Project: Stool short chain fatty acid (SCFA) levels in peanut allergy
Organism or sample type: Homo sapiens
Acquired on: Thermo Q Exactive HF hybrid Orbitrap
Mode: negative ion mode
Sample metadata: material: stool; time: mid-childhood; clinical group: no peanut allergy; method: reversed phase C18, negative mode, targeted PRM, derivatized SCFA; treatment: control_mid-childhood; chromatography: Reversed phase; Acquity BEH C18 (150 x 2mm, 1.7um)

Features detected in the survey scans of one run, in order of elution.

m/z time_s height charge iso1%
434.8739 499 5.3e3 - -
453.9273 499 5.2e3 - -
328.8950 499 5.2e3 - -
184.9499 499 4.7e3 - -
222.8859 500 6.0e3 - -
281.0977 500 5.1e3 - -
296.0892 500 5.5e3 - -
345.8647 500 5.0e3 - -
433.1121 500 6.8e3 - -
225.9157 500 6.3e3 - -
359.8718 500 2.2e4 - -
174.9981 500 9.5e3 - -
273.9189 500 9.5e3 - -
174.0016 500 8.7e3 - -
235.9927 500 5.2e3 - -
224.9214 501 1.0e4 - -
177.9517 501 4.8e3 - -
303.9324 501 4.6e3 - -
349.1775 501 7.5e3 - -
168.9233 501 4.5e3 - -
307.8565 501 1.3e4 - -
183.9127 501 5.1e3 - -
162.9818 502 5.2e3 - -
166.0137 502 5.0e3 - -
268.8689 502 4.6e3 - -
385.9767 503 1.6e4 - -
228.9941 503 1.0e4 - -
199.8984 503 8.1e3 - -
207.9186 503 7.7e3 - -
300.9196 503 5.4e3 - -
204.9367 503 5.4e3 - -
345.8647 503 5.1e3 - -
308.9167 503 1.8e4 - -
185.0814 503 1.2e4 - -
248.8873 503 8.6e3 - -
373.9057 503 9.6e3 - -
379.1941 503 7.2e3 - -
190.8880 503 6.0e3 - -
284.9324 503 5.8e3 - -
174.9160 504 8.1e3 - -
